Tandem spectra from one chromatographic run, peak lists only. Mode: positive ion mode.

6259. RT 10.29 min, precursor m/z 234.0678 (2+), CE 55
56.9656 16
178.0780 74
179.0861 100
180.0891 15
204.0335 24
222.0441 67
223.0477 6
227.0496 5
240.0549 9
245.0600 9

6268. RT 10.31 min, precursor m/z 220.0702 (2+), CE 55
56.9656 7
174.0248 5
178.0779 58
179.0859 100
180.0891 16
192.0334 66
194.0490 8
203.1431 6
210.0439 29
212.0592 6

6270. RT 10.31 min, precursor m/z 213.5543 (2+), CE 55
56.9656 30
178.0779 88
179.0862 100
180.0892 16
203.8917 7
204.0335 21
222.0440 80
223.0471 7
240.0549 9
245.0599 8

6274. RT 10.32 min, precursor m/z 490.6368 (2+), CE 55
165.0699 4
165.0910 5
173.0009 4
178.0778 50
179.0858 100
180.0890 13
189.0434 3
267.0415 6
273.0441 4
323.1038 3

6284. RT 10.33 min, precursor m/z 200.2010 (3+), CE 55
57.0707 11
88.0763 21
102.0919 15
131.9742 8
178.0778 37
179.0860 47
192.0334 34
200.2011 100
203.9180 8
210.0440 12

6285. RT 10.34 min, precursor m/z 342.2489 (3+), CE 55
81.0706 44
88.0222 36
102.0919 34
120.0578 100
123.1172 38
145.0497 34
179.0856 35
191.1434 31
202.1075 39
283.2632 45

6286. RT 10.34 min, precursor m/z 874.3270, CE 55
178.0779 100
179.0863 77
180.0894 14
279.1789 21
330.1472 14
345.1565 13
359.1722 15
414.1648 10
501.2501 10
582.9747 10

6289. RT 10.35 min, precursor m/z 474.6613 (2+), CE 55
119.0859 16
178.0779 53
179.0859 100
180.0891 12
208.7736 3
210.0583 5
212.1244 2
226.1032 2
228.1559 3
279.1670 3

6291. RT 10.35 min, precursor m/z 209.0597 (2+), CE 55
56.9656 11
120.0811 20
153.0701 21
154.0177 10
172.0282 13
172.0820 13
178.0779 61
179.0859 100
180.0891 12
181.0649 73

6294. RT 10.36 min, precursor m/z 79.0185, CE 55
53.0031 54
53.0394 47
56.9657 100
61.0115 52
63.9985 43
68.4610 42
71.3443 43
72.9380 63
74.1392 39
76.5159 56

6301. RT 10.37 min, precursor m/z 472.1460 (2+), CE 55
178.0779 60
179.0858 100
180.0892 13
203.1219 10
211.0761 4
229.0866 5
272.0919 19
295.1081 5
304.8743 7
309.1238 4

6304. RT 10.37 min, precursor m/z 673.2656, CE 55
70.0659 2
110.0715 1
114.0666 6
166.0978 1
177.0699 1
178.0778 63
179.0858 100
180.0891 10

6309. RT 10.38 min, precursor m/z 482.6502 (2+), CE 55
165.0701 4
178.0778 59
179.0858 100
180.0891 13
226.0862 8
228.1019 13
229.0858 4
246.1128 5
272.0917 12
295.1443 5

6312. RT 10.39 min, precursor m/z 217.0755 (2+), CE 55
56.9656 32
105.0340 5
138.9947 14
158.0490 6
160.0647 7
170.0492 4
178.0779 54
179.0858 100
180.0890 16
188.0597 10

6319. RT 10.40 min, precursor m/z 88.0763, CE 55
61.0115 2
70.0658 1
88.0763 100

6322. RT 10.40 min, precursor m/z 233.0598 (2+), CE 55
56.9657 10
130.0652 14
178.0779 60
179.0858 100
180.0890 9
204.0333 16
222.0439 35
240.0544 5
241.0533 5
261.0549 8

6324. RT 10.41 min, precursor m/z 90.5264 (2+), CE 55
65.0395 14
72.0451 20
72.9379 22
87.0047 37
97.0100 16
113.9641 100
115.9644 42
116.9722 12
131.9745 30
133.9748 13

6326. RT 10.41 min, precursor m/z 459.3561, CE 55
56.9656 4
57.0707 4
119.0860 9
165.0701 11
178.0779 54
179.0859 100
180.0889 11
304.8640 5
304.8816 5
459.3571 6

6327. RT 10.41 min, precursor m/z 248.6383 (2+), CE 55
56.9656 76
146.0603 100
159.0919 51
178.0778 64
179.0860 93
188.0710 47
203.5594 81
225.0433 33
231.1491 28
304.8722 56

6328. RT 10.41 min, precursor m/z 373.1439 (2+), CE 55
88.0762 4
178.0780 54
179.0859 100
180.0891 20
189.0439 7
207.0541 5
241.0536 9
253.0532 6
271.0640 7
273.0435 10

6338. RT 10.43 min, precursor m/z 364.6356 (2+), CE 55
155.9970 5
178.0779 63
179.0858 100
180.0891 12
202.3834 13
204.0180 4
227.1068 4
266.1178 7
284.1282 15
304.8666 8

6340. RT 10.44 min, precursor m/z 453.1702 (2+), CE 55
72.0816 3
84.0813 2
127.0870 3
155.1180 3
165.0702 2
169.0975 3
178.0779 55
179.0860 100
180.0892 16
311.2938 4

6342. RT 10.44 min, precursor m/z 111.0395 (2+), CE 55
60.7793 49
65.6462 49
65.6744 43
70.0660 48
70.9426 78
88.0049 47
96.5313 100
106.7303 48
115.9645 49
166.7151 43

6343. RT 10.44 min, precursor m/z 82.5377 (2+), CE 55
55.0551 19
56.0503 62
56.9656 100
67.5107 22
71.0299 41
76.5158 13
79.0185 8
80.0350 10
88.0238 7
100.0247 9

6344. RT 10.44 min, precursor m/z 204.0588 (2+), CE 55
56.9656 30
89.0425 30
113.9640 21
146.0603 20
149.0235 26
178.0780 62
179.0859 100
180.0892 17
241.0538 27
273.0435 29

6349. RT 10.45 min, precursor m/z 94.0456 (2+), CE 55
53.0394 51
67.0550 90
71.0299 87
80.0350 28
91.0017 28
91.0549 77
121.9581 40
130.9585 68
148.9689 100
150.9660 50

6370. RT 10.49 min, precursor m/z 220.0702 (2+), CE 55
56.9656 6
93.0704 7
178.0779 66
179.0859 100
180.0891 15
192.0333 73
194.0491 9
203.1431 6
210.0439 29
212.0595 6

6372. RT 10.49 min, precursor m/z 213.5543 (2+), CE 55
56.9656 28
84.9604 12
178.0779 87
179.0860 100
180.0892 14
204.0335 23
204.5314 9
222.0440 69
245.0599 9
304.8738 8

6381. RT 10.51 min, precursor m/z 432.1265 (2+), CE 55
178.0779 58
179.0858 100
180.0891 13
202.6943 4
210.1215 4
226.0862 7
228.1020 11
246.1124 4
272.0918 10
304.8754 5

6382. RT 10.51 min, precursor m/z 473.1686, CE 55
119.0857 3
138.0552 2
178.0778 60
179.0859 100
180.0891 12
238.0869 2
272.0916 4
304.8720 3
330.1461 3
375.2447 2

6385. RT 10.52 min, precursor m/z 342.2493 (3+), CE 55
81.0705 45
84.0814 21
102.0918 31
120.0577 100
122.0549 21
123.1171 44
145.0496 30
179.0859 18
202.1076 42
283.2633 53

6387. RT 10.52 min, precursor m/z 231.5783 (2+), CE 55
56.9656 6
105.0704 5
161.0961 6
178.0778 63
179.0858 100
180.0891 16
206.0492 9
215.0492 59
216.0535 5
217.0652 8

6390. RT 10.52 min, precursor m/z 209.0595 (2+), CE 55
56.9656 16
120.0811 20
153.0701 29
154.0177 13
172.0283 19
178.0779 60
179.0858 98
180.0891 14
181.0650 100
209.0602 16

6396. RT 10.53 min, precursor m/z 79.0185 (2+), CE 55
53.0031 25
56.9656 100
67.5107 29
72.9379 78
74.1803 24
76.5158 43
79.0219 43
90.9484 37
95.0498 61
113.9641 43

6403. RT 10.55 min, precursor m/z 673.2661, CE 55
70.0659 2
114.0666 6
177.0701 1
178.0779 62
179.0858 100
180.0891 11

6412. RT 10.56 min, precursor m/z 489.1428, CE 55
178.0779 95
179.0859 100
180.0895 8
263.0469 7
264.0500 8
297.6924 7
326.9503 7
415.3197 7
421.1485 7
482.3192 6

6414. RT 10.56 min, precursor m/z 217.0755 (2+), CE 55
56.9656 33
105.0340 7
138.9946 20
158.0489 6
160.0646 9
170.0492 5
178.0778 51
179.0858 100
180.0890 16
188.0596 8

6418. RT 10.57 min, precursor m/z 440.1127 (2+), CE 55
81.0705 3
102.0918 3
144.0808 5
156.0809 2
173.0012 4
178.0779 60
179.0859 100
180.0891 19
283.2635 9
340.3207 4

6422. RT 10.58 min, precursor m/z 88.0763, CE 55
70.0659 1
88.0763 100

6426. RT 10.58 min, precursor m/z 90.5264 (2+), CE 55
56.9656 10
65.0394 11
72.9380 21
87.0046 34
88.0049 16
113.9641 100
115.9646 24
116.9724 13
131.9743 26
154.9905 7

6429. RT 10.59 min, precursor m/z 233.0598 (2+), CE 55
130.0655 16
178.0779 66
179.0863 100
180.0892 34
192.0808 15
215.0493 28
216.0529 18
222.0439 21
233.0600 12
304.8742 16

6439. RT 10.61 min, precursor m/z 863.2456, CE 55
178.0779 34
179.0858 70
211.0756 34
226.0862 13
228.1019 14
229.0862 34
254.0815 19
272.0918 100
290.1026 16
295.1076 16

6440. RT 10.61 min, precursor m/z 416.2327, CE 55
91.0547 3
119.0859 22
120.0891 4
145.0611 3
177.1387 19
178.0778 47
179.0857 100
180.0890 8
202.8707 6
304.8736 5

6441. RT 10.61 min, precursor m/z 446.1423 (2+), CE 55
91.0579 6
178.0779 55
179.0858 100
180.0890 14
226.0866 6
228.1020 8
246.1121 4
272.0913 3
295.1450 8
304.8686 8

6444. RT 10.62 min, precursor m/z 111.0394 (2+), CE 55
63.0440 48
69.0705 41
70.0658 44
70.9427 100
74.0161 45
74.0913 48
96.5314 58
96.7834 40
103.2837 41
105.5366 53

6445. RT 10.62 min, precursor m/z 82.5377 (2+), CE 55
55.0551 21
56.0503 30
56.9656 100
58.5055 12
67.5107 23
71.0298 25
76.5159 10
79.0186 10
82.5377 10
100.0247 14

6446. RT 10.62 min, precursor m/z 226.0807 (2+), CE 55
55.0552 25
57.0707 31
67.0550 34
71.0863 26
81.0705 42
95.0861 40
140.0469 33
178.0779 52
179.0859 100
180.0889 24

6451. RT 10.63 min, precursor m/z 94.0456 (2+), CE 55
53.0395 44
67.0549 100
71.0300 75
71.0637 28
82.5378 30
91.0017 29
91.0549 55
121.9583 60
130.9585 65
148.9691 84

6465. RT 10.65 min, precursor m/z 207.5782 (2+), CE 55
56.9656 15
107.0496 6
115.9644 11
144.0333 8
172.0284 9
178.0779 48
179.0858 100
180.0890 15
190.0389 44
213.0549 7

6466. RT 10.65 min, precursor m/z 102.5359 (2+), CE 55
50.6703 13
64.1938 14
74.0607 21
74.0971 24
78.9976 23
95.0496 60
97.0082 100
105.0449 14
148.7797 13
173.6692 13

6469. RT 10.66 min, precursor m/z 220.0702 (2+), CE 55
174.0250 6
174.0614 7
178.0778 61
179.0859 100
180.0891 12
192.0333 69
194.0492 10
203.0774 6
203.1432 12
210.0439 27

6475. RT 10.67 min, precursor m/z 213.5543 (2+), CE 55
56.9656 29
84.9602 14
171.0805 11
178.0779 89
179.0860 100
180.0891 16
204.0334 21
222.0439 67
240.0541 7
245.0599 10

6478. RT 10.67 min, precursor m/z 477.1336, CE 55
137.0234 6
178.0778 84
179.0858 100
180.0890 8
181.0649 4
199.0755 11
227.0702 4
237.0546 2
255.0652 33
256.0687 3

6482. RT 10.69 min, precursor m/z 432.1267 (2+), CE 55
119.0858 4
178.0778 61
179.0858 100
180.0890 12
203.2227 5
226.0863 9
228.1021 16
246.1122 5
272.0916 11
283.1441 4

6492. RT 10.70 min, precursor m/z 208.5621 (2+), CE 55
56.9656 19
144.0334 6
153.0701 13
172.0282 10
178.0779 51
179.0859 100
180.0891 15
181.0649 52
190.0389 22
192.0544 9

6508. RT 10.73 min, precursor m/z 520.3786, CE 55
57.0707 4
67.0551 3
89.0604 3
165.0701 22
178.0780 62
179.0859 100
180.0893 12
416.2668 3
434.8990 3
481.7475 3

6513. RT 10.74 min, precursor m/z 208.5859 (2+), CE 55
56.9656 16
144.0335 7
146.0491 8
153.0700 13
178.0779 57
179.0859 100
180.0891 16
181.0649 44
190.0389 13
192.0546 14

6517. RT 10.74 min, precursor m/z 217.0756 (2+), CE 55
56.9656 34
138.9948 11
158.0492 6
160.0648 7
170.0495 5
178.0779 59
179.0859 100
180.0892 16
188.0596 11
206.0702 3

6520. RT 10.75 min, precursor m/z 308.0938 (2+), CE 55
56.9657 12
57.0707 5
81.0705 5
95.0861 7
165.0706 5
178.0778 75
179.0859 100
180.0893 14
215.0341 9
233.0447 9

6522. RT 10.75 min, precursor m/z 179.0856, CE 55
177.0702 2
179.0859 100

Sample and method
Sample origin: Bacteroides fragilis
MS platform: Thermo Q-Exactive HF
Material: microbial cells
Strain: ATCC 25285
Treatment: 13C-labelled inulin tracer
Method: Fmoc-derivatization-LC-HRMS
Time: 24 h
Sample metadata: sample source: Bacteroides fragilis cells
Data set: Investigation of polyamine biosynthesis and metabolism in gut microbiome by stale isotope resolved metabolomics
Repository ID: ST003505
